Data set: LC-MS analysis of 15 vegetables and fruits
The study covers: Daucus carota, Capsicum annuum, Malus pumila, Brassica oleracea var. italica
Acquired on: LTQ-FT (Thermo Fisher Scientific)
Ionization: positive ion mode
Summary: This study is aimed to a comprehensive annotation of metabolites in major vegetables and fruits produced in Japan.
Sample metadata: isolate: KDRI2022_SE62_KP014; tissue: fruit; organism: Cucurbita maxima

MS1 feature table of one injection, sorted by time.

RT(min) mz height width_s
90.54 271.188 4.3e3 229
90.54 496.152 4.0e3 61
90.54 496.018 3.7e3 26
90.62 1018.127 2.0e4 39
90.62 771.969 1.9e4 39
90.62 747.085 1.7e4 86
90.62 671.960 1.3e4 133
90.62 846.067 9.0e3 71
90.62 522.795 8.0e3 35
90.62 1021.135 6.4e3 39
90.62 496.566 4.0e3 32
90.68 614.739 2.2e4 135
90.68 1013.651 1.9e4 39
90.68 523.298 1.8e4 44
90.68 524.301 1.8e4 52
90.68 674.480 1.2e4 194
90.68 1014.676 8.5e3 35
90.68 762.978 6.7e3 27
90.68 409.117 6.5e3 67
90.68 496.545 4.4e3 33
90.68 991.377 3.9e3 30
90.76 808.625 4.2e4 53
90.76 574.317 3.8e4 62
90.76 534.295 3.6e4 71
90.76 519.323 1.1e4 61
90.85 615.795 8.5e3 32
90.93 535.295 9.2e3 23
91.00 639.557 1.4e4 244
91.00 680.481 7.2e3 23
91.08 1120.611 5.4e3 54
91.24 300.290 1.9e4 28
91.24 967.417 9.0e3 62
91.32 277.179 1.4e4 27
91.32 437.374 1.1e4 27
91.32 262.144 6.5e3 23
91.32 839.158 6.4e3 94
91.39 1043.705 3.4e4 33
91.39 589.463 1.5e4 23
91.39 600.330 1.2e4 37
91.39 560.311 1.0e4 41
91.39 487.296 9.5e3 94
91.39 295.226 6.2e3 36
91.47 834.639 1.1e4 45
91.53 544.338 1.4e4 41
91.53 532.348 5.1e3 45
91.53 663.282 4.8e3 31
91.60 520.342 5.9e3 41
91.60 893.486 5.1e3 37
91.60 204.086 4.3e3 170
91.60 504.315 4.2e3 37
91.66 888.533 1.1e4 44
91.66 838.536 1.0e4 52
91.66 695.507 5.4e3 60
91.66 846.072 5.0e3 52
91.66 654.522 4.9e3 115
91.66 355.317 4.6e3 37
91.71 510.363 3.5e4 28
91.71 331.284 1.6e4 26
91.71 493.338 4.5e3 14
91.77 515.318 1.6e4 28
91.77 859.461 4.9e3 20
91.83 376.288 1.4e4 29
91.83 531.292 9.7e3 28
91.83 358.277 9.2e3 25
91.83 325.256 7.9e3 665
91.83 803.499 3.7e3 60
91.83 424.253 3.1e3 22
91.91 619.430 6.4e3 19
91.91 529.386 4.1e3 33
91.91 681.485 3.7e3 56
91.99 511.303 1.0e4 110
91.99 889.545 4.6e3 22
92.08 282.279 5.1e4 30
92.08 300.290 2.0e4 30
92.08 637.547 4.1e3 58
92.14 425.289 9.1e3 105
92.14 323.240 6.0e3 93
92.14 843.479 4.8e3 41
92.14 438.272 3.1e3 36
92.21 265.252 7.2e3 23
92.21 668.612 6.2e3 44
92.21 426.290 5.3e3 124
92.21 524.306 4.2e3 31
92.26 501.342 3.4e4 27
92.26 557.308 3.3e4 27
92.26 519.354 1.4e4 27
92.26 900.535 1.1e4 45
92.26 339.289 1.0e4 27
92.26 550.395 8.2e3 19
92.26 905.497 5.5e3 27
92.26 342.253 5.0e3 101
92.26 426.233 3.1e3 31
92.33 541.335 4.0e4 27
92.33 1059.681 6.5e3 19
92.33 589.409 4.5e3 19
92.33 559.399 4.4e3 27
92.33 721.451 4.0e3 33
92.40 494.296 5.6e3 72
92.40 641.568 4.2e3 88
92.47 536.266 1.9e4 26
92.47 505.222 1.6e4 18
92.47 522.251 1.5e4 26
92.47 680.482 7.8e3 76
92.47 842.554 5.2e3 53
92.47 520.345 4.4e3 43
92.53 428.248 3.8e3 24
92.53 482.272 3.5e3 36
92.59 695.498 6.3e3 77
92.64 354.319 2.0e4 725
92.64 394.242 3.0e3 59
92.69 295.228 3.1e3 23
92.69 628.183 3.0e3 20
92.75 512.291 5.9e3 55
92.75 1074.301 5.2e3 40
92.75 847.062 4.2e3 21
92.75 424.253 3.6e3 69
92.79 838.532 1.9e4 26
92.86 843.486 1.0e4 30
92.86 530.367 6.7e3 26
92.86 859.471 6.3e3 32
92.86 803.496 5.7e3 15
92.86 484.403 3.2e3 23
92.92 842.569 3.7e3 24
93.07 410.238 4.3e3 94
93.07 440.270 3.4e3 54
93.07 392.229 3.4e3 73
93.07 283.283 3.3e3 27
93.13 673.219 1.4e4 35
93.13 680.484 8.3e3 23
93.18 694.497 1.1e4 254
93.18 426.234 3.0e3 29
93.25 466.266 4.5e3 110
93.25 510.295 3.6e3 18
93.25 355.230 3.3e3 91
93.25 1075.306 3.1e3 37
93.36 484.276 4.9e3 113
93.36 540.310 3.7e3 41
93.43 298.247 3.3e3 44
93.43 564.889 3.1e3 48
93.48 512.282 6.0e3 55
93.53 281.247 6.0e3 619
93.59 959.672 6.9e3 61
93.59 1072.294 4.8e3 33
93.59 1127.640 4.2e3 31
93.59 716.512 4.1e3 62
93.59 458.280 3.9e3 73
93.59 271.189 3.5e3 62
93.64 663.454 1.4e4 672
93.64 670.708 5.1e3 69
93.64 1120.600 4.5e3 51
93.64 836.519 3.1e3 17
93.70 357.300 3.9e4 26
93.70 541.335 3.6e4 29
93.70 557.308 2.8e4 26
93.70 519.353 9.8e3 26
93.70 339.289 6.7e3 30
93.70 550.392 6.5e3 23
93.70 501.343 5.0e3 20
93.70 265.253 4.5e3 36
93.70 401.288 4.3e3 26
93.76 838.529 8.6e3 23
93.76 738.514 7.2e3 40
93.76 589.409 5.0e3 30
93.81 667.179 5.4e3 62
93.81 373.239 4.2e3 20
93.87 843.094 1.1e4 139
93.92 1074.303 6.6e3 119
93.92 839.169 4.1e3 23
93.92 346.285 4.0e3 223
93.92 508.311 3.8e3 105
93.92 498.289 3.0e3 27
93.98 714.507 2.6e4 289
93.98 623.250 6.4e3 17
93.98 372.345 6.3e3 31
93.98 401.292 3.6e3 32
93.98 428.249 3.3e3 21
93.98 669.176 3.3e3 17
94.03 667.171 6.4e3 67
94.03 355.320 5.9e3 328
94.03 1072.317 5.1e3 34
94.03 468.282 4.6e3 65
94.03 494.295 3.8e3 53
94.09 635.428 1.1e4 42
94.09 617.418 9.5e3 49
94.09 645.592 6.9e3 79
94.09 269.247 4.0e3 33
94.09 484.400 3.4e3 19
94.16 698.218 6.7e3 121
94.22 618.422 1.5e4 33
94.22 526.321 3.1e3 38
94.29 680.479 7.2e3 115
94.35 1073.308 6.5e3 106
94.35 641.569 5.4e3 62
94.35 279.159 3.9e3 40
94.35 496.276 3.2e3 50
94.35 452.280 3.0e3 31
94.40 673.219 1.4e4 22
94.40 190.050 7.9e3 49
94.40 839.159 5.7e3 43
94.40 1072.301 5.7e3 22
94.40 959.666 5.6e3 21
94.40 739.514 5.2e3 56
94.47 840.553 6.3e3 28
94.47 846.074 5.6e3 46
94.47 450.271 4.3e3 36
94.47 540.305 3.6e3 46
94.47 700.224 3.4e3 24
94.53 653.591 8.2e3 165
94.53 512.276 4.8e3 32
94.53 617.277 4.3e3 27
94.53 671.551 4.1e3 32
94.58 751.764 7.2e3 96
94.58 518.331 3.2e3 24
94.63 409.116 4.2e3 40
94.63 562.953 4.2e3 25
94.63 412.255 3.7e3 161
94.63 642.580 3.5e3 60
94.63 464.285 3.1e3 16
94.63 422.240 3.0e3 22
94.68 967.413 7.3e3 181
94.68 690.361 6.5e3 29
94.68 841.463 5.9e3 24
94.68 645.582 4.7e3 42
94.68 532.576 3.4e3 40
94.75 546.598 5.5e3 28
94.82 641.266 5.2e3 20
94.82 637.538 4.5e3 56
94.82 668.185 4.3e3 56
94.88 551.327 4.4e3 25
94.88 412.208 3.8e3 93
94.95 560.310 2.1e4 73
94.95 695.504 5.2e3 74
94.95 670.711 5.0e3 59
94.95 671.545 3.9e3 29
94.95 528.299 3.7e3 29
95.02 544.337 2.4e4 85
95.02 329.265 4.4e3 77
95.09 550.322 6.6e3 60
95.16 834.641 3.4e4 77
95.16 600.331 3.0e4 85
95.16 661.521 2.2e4 25
95.16 335.258 2.1e4 25
95.16 675.748 1.8e4 131
95.16 843.094 1.6e4 171
95.16 750.202 1.5e4 211
95.16 261.221 1.4e4 25
95.16 747.087 1.3e4 357
95.16 845.481 1.2e4 17
95.16 494.289 3.8e3 60
95.23 771.505 4.7e4 21
95.23 824.550 2.3e4 21
95.23 609.450 2.2e4 21
95.23 673.219 1.7e4 102
95.23 829.508 1.7e4 21
95.23 522.288 1.2e4 88
95.23 674.485 9.6e3 21
95.23 611.203 8.9e3 33
95.23 738.506 8.4e3 184
95.23 522.249 4.7e3 82
95.23 611.604 4.6e3 38
95.23 749.427 4.0e3 60
95.23 424.256 3.9e3 89
95.23 840.148 3.7e3 26
95.23 519.207 3.6e3 25
95.23 371.104 3.0e3 33
95.30 617.420 1.1e4 46
95.30 962.238 9.3e3 114
95.30 265.253 3.2e3 34
95.37 1122.346 6.6e3 48
95.44 839.154 4.8e3 57
95.44 468.283 3.9e3 24
95.44 271.187 3.1e3 70
95.52 846.074 5.4e3 28
95.52 599.404 5.2e3 58
95.52 700.216 5.1e3 57
95.52 376.233 3.1e3 26
95.52 353.305 3.0e3 48
95.58 613.672 1.0e4 24
95.58 861.465 5.1e3 31
95.58 669.184 3.6e3 35
95.62 635.423 5.6e3 64
95.62 526.323 3.4e3 31
95.62 497.336 3.2e3 51
95.62 239.212 3.1e3 15
95.67 283.263 1.2e4 71
95.67 524.300 3.7e3 31
95.72 686.448 1.4e4 56
95.72 707.379 5.0e3 35
95.72 691.402 4.8e3 26
95.72 494.301 3.5e3 37
95.72 617.278 3.2e3 26
95.76 383.259 6.3e3 22
95.76 695.507 5.4e3 43
95.76 414.233 3.1e3 30
95.82 512.275 5.1e3 46
95.88 690.393 6.4e3 24
95.88 664.459 6.0e3 132
95.88 737.226 4.3e3 25
95.88 688.205 4.2e3 31
95.88 371.103 3.3e3 38
95.95 612.188 9.9e3 51
95.95 618.422 8.3e3 61
95.95 751.772 4.5e3 29
95.95 564.337 3.0e3 25
96.01 624.199 5.2e3 37
96.01 346.284 4.2e3 235
96.08 1087.325 4.9e3 38
96.08 637.538 4.7e3 34
96.13 562.952 6.3e3 66
96.13 547.596 3.4e3 30
96.19 671.546 5.6e3 43
96.19 540.308 4.7e3 77
96.19 497.349 4.4e3 25
96.19 323.239 3.1e3 29
96.25 758.440 5.8e3 31
96.25 352.304 5.8e3 325
96.25 846.062 5.7e3 42
96.25 670.703 4.9e3 42
96.25 500.271 3.7e3 27
96.30 707.509 8.6e3 27
96.30 742.474 7.7e3 120
96.30 514.246 7.4e3 16
96.30 1074.295 7.3e3 26
96.30 497.215 7.0e3 16
96.30 380.228 6.5e3 23
96.30 560.321 6.3e3 16
96.30 542.314 6.3e3 100
96.30 466.267 5.1e3 34
96.30 532.386 4.8e3 23
96.30 394.243 3.9e3 78
96.38 261.221 2.9e4 23
96.38 661.522 2.3e4 23
96.38 335.258 1.3e4 23
96.38 725.516 9.6e3 31
96.38 641.563 9.2e3 72
96.38 708.512 7.7e3 23
96.38 600.320 6.9e3 31
96.38 490.333 4.4e3 31
96.45 1087.341 4.7e3 34
96.45 600.403 4.5e3 41
96.45 355.231 4.0e3 30
96.45 383.263 3.5e3 38
96.52 1124.112 6.2e3 53
96.52 953.857 4.5e3 26
96.52 512.286 4.5e3 24
96.58 548.613 4.0e3 64
96.58 544.326 3.7e3 36
96.58 355.226 3.5e3 42
96.58 508.307 3.4e3 44
96.64 695.500 5.1e3 70
96.71 715.510 8.7e3 89
96.71 401.290 6.6e3 129
96.71 355.317 5.1e3 38
96.71 547.604 4.5e3 72
96.71 504.348 4.2e3 36
96.71 428.250 3.1e3 25
96.76 964.826 1.1e4 30
96.76 736.395 6.0e3 30
96.76 1088.319 5.2e3 97
96.76 412.254 4.2e3 85
96.76 966.120 3.8e3 40
96.81 748.639 1.1e4 164
96.81 579.286 9.7e3 51
96.81 480.266 8.5e3 34
96.81 526.322 3.9e3 47
96.81 426.231 3.0e3 29
96.86 822.536 3.1e4 23
96.86 625.446 1.6e4 23
96.86 787.502 1.5e4 20
96.86 843.469 9.5e3 26
96.86 424.255 5.0e3 23
96.86 281.248 4.7e3 87
96.86 688.192 4.7e3 54
96.86 309.261 3.3e3 55
96.93 827.494 1.6e4 20
96.93 299.258 1.1e4 32
96.93 579.282 1.0e4 34
96.93 967.413 7.1e3 129
96.93 671.550 6.8e3 105
96.93 688.516 3.8e3 43
96.93 538.324 3.7e3 20
96.99 596.311 1.3e4 51
97.04 840.547 8.0e3 29
97.04 1088.329 5.7e3 99
97.04 1075.322 5.1e3 19
97.04 329.293 3.6e3 73
97.04 267.268 3.3e3 26
97.09 864.633 5.4e3 23
97.09 450.269 4.6e3 107
97.09 749.423 4.5e3 72
97.09 498.290 4.0e3 99
97.14 558.315 5.4e3 17
97.14 738.230 5.0e3 41
97.14 464.286 4.5e3 93
97.14 526.317 4.0e3 37
97.24 847.068 6.0e3 20
97.24 953.861 5.1e3 49
97.24 524.307 5.1e3 87
97.24 600.460 3.5e3 34
97.30 751.769 5.1e3 33
